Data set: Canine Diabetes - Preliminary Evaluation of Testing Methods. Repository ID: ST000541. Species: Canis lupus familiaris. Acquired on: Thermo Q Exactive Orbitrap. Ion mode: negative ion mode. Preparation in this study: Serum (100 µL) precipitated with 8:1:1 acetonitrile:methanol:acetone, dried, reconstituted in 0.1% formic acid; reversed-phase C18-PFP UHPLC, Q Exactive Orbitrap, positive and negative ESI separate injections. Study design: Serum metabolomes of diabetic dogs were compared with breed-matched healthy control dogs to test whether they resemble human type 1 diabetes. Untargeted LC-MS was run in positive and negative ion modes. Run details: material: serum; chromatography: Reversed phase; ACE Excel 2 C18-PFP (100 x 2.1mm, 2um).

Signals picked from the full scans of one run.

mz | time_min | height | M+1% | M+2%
132.0566 | 15.35 | 2.6e5 | 11 | -
163.0625 | 15.35 | 2.6e5 | - | -
134.0359 | 15.35 | 2.3e5 | - | -
117.0204 | 15.35 | 2.2e5 | - | -
118.0409 | 15.35 | 2.0e5 | - | -
148.0516 | 15.35 | 1.9e5 | - | -
121.0520 | 15.35 | 1.9e5 | - | -
171.0675 | 15.35 | 1.5e5 | - | -
186.0784 | 15.35 | 1.4e5 | - | -
159.0675 | 15.35 | 1.4e5 | - | -
172.0629 | 15.35 | 1.2e5 | - | -
134.0724 | 15.35 | 1.0e5 | - | -
150.0671 | 15.35 | 1.0e5 | - | -
175.0624 | 15.35 | 9.8e4 | - | -
142.0409 | 15.35 | 8.9e4 | - | -
125.0358 | 15.35 | 8.2e4 | - | -
184.0628 | 15.35 | 8.2e4 | - | -
155.0364 | 15.35 | 8.0e4 | - | -
144.0566 | 15.35 | 8.0e4 | - | -
141.0207 | 15.35 | 7.5e4 | - | -
90.0093 | 15.37 | 1.2e5 | - | -
99.9254 | 15.39 | 3.0e5 | - | -
90.0093 | 15.40 | 1.3e5 | - | -
104.0252 | 15.40 | 1.0e5 | - | -
194.9735 | 15.40 | 8.0e4 | - | -
108.0202 | 15.41 | 1.3e5 | - | -
112.9987 | 15.42 | 9.2e4 | - | -
220.1467 | 15.43 | 7.7e4 | - | -
116.9637 | 15.44 | 1.3e5 | - | -
99.9254 | 15.47 | 2.8e5 | - | -
90.0093 | 15.48 | 1.4e5 | - | -
150.0671 | 15.48 | 1.1e5 | - | -
155.0364 | 15.48 | 8.0e4 | - | -
109.0406 | 15.48 | 6.4e5 | 6 | 2
130.0411 | 15.48 | 4.8e5 | 7 | 5
120.0566 | 15.48 | 3.3e5 | 9 | -
122.0360 | 15.48 | 3.2e5 | - | -
163.0625 | 15.48 | 2.8e5 | - | -
132.0567 | 15.48 | 2.7e5 | 11 | -
157.0519 | 15.48 | 2.6e5 | - | -
124.0516 | 15.48 | 2.6e5 | - | -
121.0520 | 15.48 | 2.1e5 | - | -
148.0516 | 15.48 | 1.9e5 | - | -
171.0676 | 15.48 | 1.6e5 | - | -
108.0202 | 15.48 | 1.4e5 | - | -
186.0784 | 15.48 | 1.3e5 | - | -
159.0676 | 15.48 | 1.3e5 | - | -
123.0564 | 15.48 | 1.2e5 | - | -
147.0675 | 15.48 | 1.2e5 | - | -
134.0724 | 15.48 | 1.0e5 | - | -
198.0785 | 15.48 | 9.5e4 | - | -
172.0629 | 15.48 | 9.4e4 | - | -
191.0573 | 15.48 | 9.0e4 | - | -
121.0406 | 15.48 | 7.4e4 | - | -
90.0094 | 15.50 | 1.7e5 | - | -
99.9254 | 15.53 | 2.8e5 | - | -
926.5216 | 15.55 | 2.1e5 | - | -
116.8946 | 15.55 | 1.5e5 | - | -
220.8489 | 15.55 | 1.3e5 | - | -
112.9987 | 15.57 | 9.2e4 | - | -
927.5248 | 15.59 | 1.3e5 | - | -
856.5983 | 15.59 | 3.1e5 | - | -
217.8537 | 15.60 | 2.5e5 | - | -
116.9636 | 15.63 | 1.1e5 | - | -
110.0359 | 15.64 | 4.8e5 | - | -
136.0515 | 15.64 | 3.9e5 | - | -
159.0675 | 15.64 | 2.3e5 | - | -
107.0250 | 15.64 | 2.0e5 | - | -
91.0297 | 15.64 | 1.8e5 | - | -
104.0252 | 15.64 | 1.8e5 | - | -
138.0672 | 15.64 | 1.3e5 | - | -
95.0248 | 15.64 | 1.0e5 | - | -
198.0783 | 15.64 | 1.0e5 | - | -
144.0566 | 15.64 | 9.9e4 | - | -
164.0465 | 15.64 | 9.1e4 | - | -
82.0294 | 15.64 | 8.6e4 | - | -
97.0406 | 15.64 | 7.6e4 | - | -
140.0466 | 15.65 | 7.5e4 | - | -
116.9618 | 15.65 | 1.5e5 | - | -
223.0278 | 15.66 | 9.6e4 | - | -
239.0594 | 15.66 | 6.5e5 | - | -
240.0596 | 15.66 | 1.0e5 | - | -
313.0784 | 15.67 | 3.2e5 | 25 | 18
581.1403 | 15.67 | 1.0e5 | 55 | 32
112.9986 | 15.67 | 1.0e5 | - | -
241.0559 | 15.68 | 7.7e4 | - | -
90.0093 | 15.68 | 2.3e5 | - | -
121.0406 | 15.68 | 8.7e4 | - | -
177.0781 | 15.68 | 8.2e4 | - | -
160.0628 | 15.68 | 8.1e4 | - | -
118.9326 | 15.69 | 3.9e5 | - | -
99.9254 | 15.69 | 2.9e5 | - | -
131.0363 | 15.70 | 6.4e5 | 6 | 9
133.0519 | 15.70 | 3.2e5 | - | -
134.0360 | 15.70 | 2.8e5 | - | -
148.0516 | 15.70 | 2.2e5 | 9 | -
171.0675 | 15.70 | 1.9e5 | - | -
186.0785 | 15.70 | 1.8e5 | - | -
147.0675 | 15.70 | 1.4e5 | - | -
172.0629 | 15.70 | 1.4e5 | - | -
134.0724 | 15.70 | 1.2e5 | - | -
175.0624 | 15.70 | 1.2e5 | - | -
198.0783 | 15.70 | 1.0e5 | - | -
184.0629 | 15.70 | 9.8e4 | - | -
155.0363 | 15.70 | 8.8e4 | - | -
190.0734 | 15.70 | 8.0e4 | - | -
202.0734 | 15.70 | 7.5e4 | - | -
116.8952 | 15.70 | 1.5e5 | - | -
174.8635 | 15.72 | 1.1e5 | - | -
99.9253 | 15.72 | 2.9e5 | - | -
395.2203 | 15.73 | 9.2e4 | 22 | -
427.1579 | 15.74 | 9.1e4 | - | -
256.8462 | 15.74 | 3.6e5 | - | -
99.9253 | 15.75 | 2.9e5 | - | -
132.9002 | 15.75 | 1.8e5 | - | -
99.9253 | 15.78 | 3.1e5 | - | -
90.0093 | 15.79 | 1.7e5 | - | -
95.0248 | 15.79 | 7.5e4 | - | -
157.0518 | 15.79 | 3.3e5 | - | -
132.0566 | 15.79 | 3.2e5 | - | -
194.9735 | 15.79 | 1.5e5 | - | -
150.0671 | 15.79 | 1.1e5 | - | -
125.0357 | 15.79 | 8.9e4 | - | -
144.0565 | 15.79 | 8.6e4 | - | -
189.0781 | 15.79 | 7.8e4 | - | -
202.0733 | 15.79 | 7.5e4 | - | -
137.8917 | 15.82 | 1.4e5 | - | -
99.9254 | 15.82 | 2.8e5 | - | -
102.9327 | 15.82 | 1.7e5 | - | -
135.8947 | 15.82 | 4.2e5 | - | -
218.8532 | 15.86 | 3.7e5 | - | -
99.9253 | 15.87 | 2.9e5 | - | -
286.8409 | 15.87 | 7.7e4 | - | -
90.0093 | 15.87 | 2.0e5 | - | -
95.0248 | 15.87 | 8.9e4 | - | -
175.0624 | 15.87 | 8.7e4 | - | -
99.9254 | 15.90 | 3.0e5 | - | -
112.9986 | 15.92 | 9.4e4 | - | -
401.1474 | 15.92 | 1.6e5 | - | -
253.2170 | 15.92 | 8.9e4 | - | -
353.1420 | 15.93 | 1.1e5 | 36 | -
99.9253 | 15.95 | 2.9e5 | - | -
145.0518 | 15.95 | 6.3e5 | - | -
131.0363 | 15.95 | 5.8e5 | - | -
130.0410 | 15.95 | 4.9e5 | - | -
122.0360 | 15.95 | 3.5e5 | - | -
163.0625 | 15.95 | 3.2e5 | - | -
90.0093 | 15.95 | 2.9e5 | - | -
136.0515 | 15.95 | 2.8e5 | - | -
148.0516 | 15.95 | 1.9e5 | - | -
104.0252 | 15.95 | 1.8e5 | - | -
108.0202 | 15.95 | 1.8e5 | - | -
159.0675 | 15.95 | 1.7e5 | - | -
147.0674 | 15.95 | 1.4e5 | - | -
172.0628 | 15.95 | 1.3e5 | - | -
123.0564 | 15.95 | 1.2e5 | - | -
175.0623 | 15.95 | 1.1e5 | - | -
150.0671 | 15.95 | 1.1e5 | - | -
95.0248 | 15.95 | 1.1e5 | - | -
184.0627 | 15.95 | 9.6e4 | - | -
134.0723 | 15.95 | 9.3e4 | - | -
144.0566 | 15.95 | 8.1e4 | - | -
187.0624 | 15.95 | 7.4e4 | - | -
305.2391 | 15.96 | 1.5e5 | - | -
349.2380 | 15.97 | 1.1e5 | 28 | -
403.1581 | 15.97 | 3.8e5 | 30 | 9
112.9986 | 15.97 | 9.1e4 | - | -
371.2200 | 15.98 | 3.0e5 | 25 | -
451.1636 | 15.98 | 2.0e5 | - | -
157.0518 | 15.99 | 3.2e5 | - | -
132.0566 | 15.99 | 3.1e5 | - | -
186.0784 | 15.99 | 1.6e5 | - | -
198.0783 | 15.99 | 8.7e4 | - | -
202.0732 | 15.99 | 8.3e4 | - | -
117.0602 | 16.01 | 8.5e4 | - | -
116.7947 | 16.01 | 7.7e4 | - | -
155.0363 | 16.02 | 8.8e4 | - | -
125.0358 | 16.02 | 7.6e4 | - | -
205.9661 | 16.03 | 2.2e5 | - | -
138.0672 | 16.03 | 9.8e4 | - | -
184.0628 | 16.05 | 1.0e5 | - | -
155.0363 | 16.05 | 9.7e4 | - | -
177.0781 | 16.05 | 8.1e4 | - | -
121.0405 | 16.05 | 7.5e4 | - | -
99.9254 | 16.06 | 2.8e5 | - | -
90.0093 | 16.08 | 1.7e5 | - | -
112.9987 | 16.09 | 1.0e5 | - | -
257.8454 | 16.11 | 8.9e4 | - | -
329.2485 | 16.12 | 4.4e5 | 24 | -
131.0363 | 16.13 | 6.5e5 | 7 | 8
109.0406 | 16.13 | 6.2e5 | 7 | -
130.0410 | 16.13 | 5.7e5 | 10 | 8
120.0566 | 16.13 | 3.7e5 | 7 | -
157.0518 | 16.13 | 3.6e5 | - | -
122.0360 | 16.13 | 3.6e5 | 5 | -
136.0515 | 16.13 | 3.3e5 | - | -
132.0566 | 16.13 | 3.2e5 | - | -
133.0519 | 16.13 | 2.7e5 | - | -
134.0359 | 16.13 | 2.6e5 | 7 | -
124.0516 | 16.13 | 2.5e5 | - | -
